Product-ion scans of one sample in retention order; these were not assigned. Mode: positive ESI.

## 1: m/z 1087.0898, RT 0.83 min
166.0862 : 19
351.1553 : 4
541.3130 : 5
568.1978 : 3
630.0986 : 5
672.4951 : 5
687.7261 : 5
922.0101 : 100
923.0045 : 25
924.0110 : 4

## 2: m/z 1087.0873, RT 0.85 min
166.0867 : 25
167.0899 : 9
188.0646 : 5
259.1410 : 5
350.1556 : 4
440.2957 : 4
844.3723 : 4
922.0088 : 100
923.0103 : 19
924.0206 : 9

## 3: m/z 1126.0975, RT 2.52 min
86.0356 : 8
91.0046 : 9
188.0704 : 87
189.0708 : 19
203.0486 : 10
205.0965 : 100
206.1026 : 16
328.1707 : 8
357.2065 : 9
922.0135 : 26

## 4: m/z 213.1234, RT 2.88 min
110.0728 : 20
117.0565 : 19
130.0663 : 27
134.0997 : 15
142.0527 : 21
168.0681 : 100
169.0701 : 28
170.0574 : 16
188.1274 : 15
211.0870 : 21

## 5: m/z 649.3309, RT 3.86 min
211.1429 : 12
217.1246 : 10
229.1536 : 47
263.1364 : 15
326.2074 : 14
360.1949 : 20
361.1815 : 19
536.2493 : 20
537.2504 : 17
649.3311 : 100

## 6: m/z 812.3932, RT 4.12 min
229.1576 : 7
254.1489 : 4
360.1926 : 17
361.1873 : 6
365.2196 : 5
452.2828 : 8
459.2516 : 4
699.3167 : 6
810.3982 : 6
812.3944 : 100

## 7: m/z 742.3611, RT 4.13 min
203.1022 : 17
211.1476 : 16
213.1609 : 15
229.1590 : 34
244.1240 : 16
245.1320 : 22
263.1404 : 18
360.1898 : 52
622.3223 : 100
623.3223 : 21

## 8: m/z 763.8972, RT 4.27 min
215.1358 : 15
244.1300 : 100
245.1331 : 24
357.2104 : 12
360.1905 : 27
479.2606 : 13
507.2630 : 16
609.3452 : 13
656.3210 : 18
760.4026 : 13

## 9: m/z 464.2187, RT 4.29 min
116.0714 : 29
136.0748 : 29
229.1241 : 13
229.1557 : 20
337.1406 : 14
407.6761 : 100
408.1749 : 87
408.6841 : 28
409.6820 : 19
464.2161 : 40

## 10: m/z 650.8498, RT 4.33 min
230.1125 : 100
231.1149 : 42
244.1279 : 34
300.1920 : 74
337.2232 : 38
341.1787 : 31
433.2584 : 31
435.2580 : 39
560.2963 : 30
594.3246 : 49

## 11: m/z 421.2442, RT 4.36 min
52.8977 : 12
151.1237 : 15
159.1020 : 13
179.1181 : 14
184.1300 : 12
207.1135 : 100
208.1137 : 18
215.1403 : 34
229.1576 : 22
236.1034 : 13

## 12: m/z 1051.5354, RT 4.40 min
229.1564 : 11
383.2297 : 100
384.2323 : 26
627.3486 : 23
628.3495 : 11
633.2994 : 11
890.4741 : 11
931.4855 : 11
932.4952 : 11
1016.5225 : 11

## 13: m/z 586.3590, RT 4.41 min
120.0522 : 26
181.1293 : 25
183.1462 : 55
211.1433 : 68
229.1534 : 46
244.1297 : 34
254.1479 : 25
263.1390 : 100
344.1817 : 23
360.1875 : 29

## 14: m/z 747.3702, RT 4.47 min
86.0984 : 24
136.0792 : 34
233.1280 : 100
234.1306 : 43
245.1254 : 29
261.1234 : 89
262.1288 : 25
376.1868 : 78
469.2424 : 24
632.2955 : 22

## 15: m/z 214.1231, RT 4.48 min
82.0665 : 16
120.0412 : 15
130.0640 : 15
159.0682 : 30
167.0693 : 17
168.0781 : 24
170.0936 : 18
184.0764 : 100
185.0771 : 65
214.1229 : 23

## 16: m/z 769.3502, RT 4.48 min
144.1262 : 14
229.1504 : 22
256.8263 : 13
264.1412 : 13
357.1709 : 14
360.1951 : 45
361.1933 : 15
398.1619 : 13
448.7159 : 14
769.3521 : 100

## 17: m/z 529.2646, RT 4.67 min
155.0885 : 9
183.0927 : 7
227.1180 : 100
228.1223 : 21
229.1222 : 8
229.1538 : 29
229.1821 : 7
255.1132 : 94
256.1125 : 28
283.1096 : 20

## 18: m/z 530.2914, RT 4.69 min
227.1175 : 29
228.1230 : 17
229.1575 : 34
255.1115 : 100
256.1165 : 65
283.1064 : 58
358.1353 : 14
380.1573 : 21
444.7203 : 13
493.2473 : 14

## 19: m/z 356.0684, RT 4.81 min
130.9984 : 22
139.0876 : 22
207.0548 : 100
225.0662 : 44
237.0338 : 60
253.0410 : 59
269.0290 : 22
273.0544 : 27
299.0392 : 22
317.0427 : 25

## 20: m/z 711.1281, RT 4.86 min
207.0554 : 41
225.0653 : 100
226.0695 : 32
230.1169 : 16
230.1597 : 13
299.0345 : 13
384.0490 : 19
388.9179 : 13
435.1093 : 13
561.0204 : 18

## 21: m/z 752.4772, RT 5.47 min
135.0015 : 4
244.1282 : 5
264.1404 : 8
266.1509 : 100
267.1556 : 19
268.1579 : 5
284.1631 : 12
505.2940 : 5
509.3030 : 7
510.3187 : 5

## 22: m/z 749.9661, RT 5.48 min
264.1321 : 9
266.1509 : 100
267.1537 : 22
284.1615 : 10
506.3018 : 13
506.8134 : 9
508.2939 : 8
509.3122 : 24
510.3213 : 10
635.9715 : 8

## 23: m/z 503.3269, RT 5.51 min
149.0140 : 7
244.1698 : 89
245.1727 : 33
246.1732 : 7
260.1640 : 100
261.1682 : 12
266.1481 : 6
268.2440 : 6
356.8385 : 6
467.0400 : 6

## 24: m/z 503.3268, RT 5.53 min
110.8416 : 5
159.0668 : 5
162.0568 : 8
197.9985 : 5
242.1573 : 8
244.1705 : 100
245.1732 : 19
260.1642 : 77
261.1657 : 20
411.1258 : 5

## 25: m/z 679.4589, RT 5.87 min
100.9573 : 17
144.9530 : 12
194.1819 : 18
453.1849 : 20
489.2418 : 14
510.8985 : 12
524.2897 : 14
611.2888 : 15
658.3315 : 13
679.4595 : 100

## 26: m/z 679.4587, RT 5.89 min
151.0105 : 10
169.0182 : 17
231.1492 : 11
269.1954 : 11
343.1412 : 11
356.9510 : 11
391.8994 : 11
432.1002 : 12
604.8380 : 11
679.4596 : 100

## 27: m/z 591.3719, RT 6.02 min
131.0076 : 12
142.9472 : 12
380.4615 : 13
409.1810 : 13
417.3603 : 13
431.4848 : 15
487.9765 : 12
512.9468 : 15
546.3534 : 17
591.3721 : 100

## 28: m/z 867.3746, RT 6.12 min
263.9664 : 3
290.1929 : 3
437.1960 : 6
438.2002 : 4
451.7016 : 3
453.1663 : 100
453.2336 : 6
454.1718 : 30
455.1667 : 13
456.1683 : 4

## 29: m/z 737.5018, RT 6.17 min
148.0378 : 9
198.9536 : 10
203.0260 : 9
214.0659 : 9
242.1458 : 11
437.1919 : 44
439.1900 : 9
533.3187 : 9
553.1202 : 9
737.4996 : 100

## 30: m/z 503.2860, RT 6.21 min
89.1070 : 15
119.0804 : 14
138.1283 : 15
155.0262 : 16
205.0393 : 18
240.9811 : 20
276.9879 : 16
399.2380 : 15
457.2713 : 17
503.2799 : 100

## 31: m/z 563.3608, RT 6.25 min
157.0550 : 7
270.1882 : 7
292.1676 : 39
293.1677 : 8
294.1822 : 100
295.1867 : 17
300.7621 : 7
321.1257 : 7
334.9688 : 7
400.0565 : 6

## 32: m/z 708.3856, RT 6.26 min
123.1165 : 16
149.0166 : 16
190.0437 : 16
272.2179 : 15
312.1201 : 14
437.1942 : 100
438.1964 : 21
441.5026 : 14
516.9153 : 14
619.2531 : 14

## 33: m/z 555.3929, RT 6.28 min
109.1009 : 16
233.1396 : 15
239.0499 : 16
270.1865 : 67
271.1943 : 15
272.2009 : 83
273.2024 : 19
284.1999 : 100
285.2058 : 33
288.1942 : 69

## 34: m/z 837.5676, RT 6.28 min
130.9963 : 7
207.1538 : 6
211.1470 : 6
292.1646 : 12
294.1816 : 100
295.1848 : 38
312.1923 : 14
336.1996 : 7
565.3707 : 7
566.3816 : 7

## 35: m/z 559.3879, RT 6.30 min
192.9485 : 12
254.9723 : 11
262.9407 : 12
270.1866 : 25
271.0807 : 13
272.2015 : 73
273.2023 : 29
274.2089 : 16
288.1959 : 100
289.1995 : 16

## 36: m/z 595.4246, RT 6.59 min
96.0782 : 7
128.1048 : 7
177.0537 : 7
189.0749 : 7
298.1512 : 8
298.2160 : 100
299.2179 : 26
300.2184 : 11
390.8892 : 7
425.0184 : 7

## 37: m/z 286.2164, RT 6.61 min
146.0593 : 19
147.0681 : 16
159.0671 : 66
172.0752 : 47
175.0626 : 26
184.0751 : 30
186.0909 : 18
188.0707 : 19
284.1968 : 18
286.2160 : 100

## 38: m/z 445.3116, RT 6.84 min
140.0643 : 12
149.0069 : 12
162.9945 : 12
241.1662 : 15
259.0774 : 14
283.1591 : 11
293.1642 : 11
334.8852 : 12
344.9972 : 12
445.3127 : 100

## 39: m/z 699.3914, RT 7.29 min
113.0543 : 7
315.1061 : 25
362.8418 : 7
400.1079 : 7
407.2771 : 39
409.2883 : 9
503.2446 : 14
504.2482 : 8
553.3317 : 27
699.3928 : 100

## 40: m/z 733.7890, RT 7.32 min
161.1395 : 17
196.0147 : 19
239.2375 : 15
344.1602 : 20
428.0276 : 15
443.2386 : 15
564.5084 : 14
565.5106 : 14
591.5370 : 100
592.5370 : 32

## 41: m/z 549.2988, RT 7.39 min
104.9937 : 16
149.0085 : 11
215.0994 : 12
233.1119 : 41
274.1661 : 12
365.1515 : 12
379.1712 : 100
380.1721 : 14
381.1697 : 25
549.2925 : 15

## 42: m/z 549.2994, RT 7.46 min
104.9922 : 11
149.0175 : 8
194.9225 : 9
211.7599 : 8
233.1124 : 12
235.0223 : 8
379.1709 : 100
380.1733 : 33
413.2367 : 8
549.2992 : 12

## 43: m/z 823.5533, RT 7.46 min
153.1336 : 8
172.1444 : 8
211.1267 : 8
357.1855 : 11
381.2621 : 8
449.2722 : 8
527.3164 : 100
528.3193 : 32
529.3193 : 17
549.3911 : 10

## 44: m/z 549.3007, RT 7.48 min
109.1030 : 6
149.0177 : 9
194.9169 : 5
233.1108 : 10
273.1106 : 6
293.3240 : 5
379.1690 : 100
379.2451 : 7
380.1718 : 20
397.1908 : 7

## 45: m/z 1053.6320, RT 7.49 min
203.0259 : 8
379.1711 : 10
474.0128 : 8
499.1012 : 9
548.3197 : 9
549.3005 : 100
549.4103 : 8
550.3065 : 34
551.3010 : 10
561.2943 : 12

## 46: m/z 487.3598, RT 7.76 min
136.0567 : 12
190.1260 : 9
215.1523 : 9
252.9704 : 9
261.8976 : 9
283.2561 : 9
341.2156 : 9
396.7039 : 9
401.1548 : 10
487.3612 : 100

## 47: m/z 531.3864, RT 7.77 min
125.9315 : 12
175.0280 : 13
288.9181 : 12
326.2040 : 13
327.1094 : 15
353.1755 : 13
361.9413 : 12
398.4795 : 12
516.3369 : 12
531.3860 : 100

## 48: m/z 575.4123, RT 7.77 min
104.9917 : 12
254.9979 : 10
288.2258 : 13
302.9344 : 11
311.1830 : 11
359.9396 : 11
411.4363 : 10
413.2205 : 10
525.1737 : 12
575.4131 : 100

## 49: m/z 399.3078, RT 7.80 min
121.0649 : 15
149.1378 : 9
224.8910 : 8
268.1366 : 7
296.2934 : 8
306.9960 : 10
309.2012 : 8
397.1392 : 10
397.3214 : 7
399.3049 : 100

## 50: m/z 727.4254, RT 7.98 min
110.0124 : 13
229.0751 : 14
315.1080 : 15
333.1160 : 15
340.3166 : 13
435.3135 : 31
436.3064 : 15
581.3661 : 15
591.5244 : 16
727.4225 : 100

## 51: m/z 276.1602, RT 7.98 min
105.0692 : 25
146.0611 : 12
175.0627 : 100
176.0843 : 14
188.0720 : 29
202.0837 : 30
203.0845 : 13
234.1181 : 13
256.2885 : 13
274.1846 : 35

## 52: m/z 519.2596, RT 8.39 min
122.0620 : 9
151.1497 : 9
177.0507 : 9
251.0449 : 14
363.1699 : 14
461.3006 : 9
475.2898 : 9
511.3478 : 9
514.2468 : 10
519.2563 : 100

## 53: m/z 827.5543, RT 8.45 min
210.1429 : 13
353.2656 : 35
354.2719 : 40
373.0839 : 18
441.2140 : 23
496.2495 : 13
497.2753 : 100
498.2869 : 37
577.5147 : 18
591.2459 : 12

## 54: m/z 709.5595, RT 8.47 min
181.1612 : 16
239.9081 : 12
353.2675 : 100
354.2759 : 30
355.3080 : 12
377.3080 : 12
379.2797 : 86
380.2821 : 33
463.8707 : 11
565.5121 : 10

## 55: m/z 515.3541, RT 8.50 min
89.0028 : 21
115.0776 : 15
181.1237 : 13
207.0136 : 14
256.2635 : 24
307.1149 : 18
363.1669 : 15
389.0752 : 15
393.2861 : 15
515.3550 : 100

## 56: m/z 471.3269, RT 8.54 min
124.1199 : 10
204.0355 : 11
251.0448 : 19
307.0830 : 16
307.1130 : 18
328.3230 : 19
332.9343 : 10
368.3477 : 18
369.3993 : 11
471.3303 : 100

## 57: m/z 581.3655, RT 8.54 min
103.1200 : 15
123.1165 : 23
189.0583 : 16
223.1058 : 15
239.1595 : 34
378.8464 : 15
386.3196 : 14
435.3066 : 22
435.3419 : 21
581.3657 : 100

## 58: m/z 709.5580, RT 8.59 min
101.9746 : 8
176.0683 : 8
320.3316 : 7
350.7140 : 9
353.2665 : 47
379.2798 : 100
379.3728 : 8
380.2839 : 20
407.2011 : 8
495.2581 : 11

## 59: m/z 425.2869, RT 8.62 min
107.0857 : 9
137.0950 : 8
150.9738 : 7
193.0948 : 8
250.9599 : 8
280.0529 : 7
291.6782 : 9
301.1376 : 9
363.1294 : 9
425.2904 : 100

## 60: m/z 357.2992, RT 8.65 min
97.0626 : 41
118.0911 : 38
135.1167 : 44
147.9868 : 44
158.0553 : 39
159.0687 : 72
173.0804 : 39
342.0491 : 43
354.2930 : 52
357.2963 : 100

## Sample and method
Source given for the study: Homo sapiens
Mass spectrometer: maXis
Preparation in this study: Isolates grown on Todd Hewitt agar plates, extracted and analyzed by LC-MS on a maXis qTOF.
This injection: material: clinical isolate from cystic fibrosis patient; medium: Todd Hewitt agar
Title: CF Strains Todd Hewitt Agar
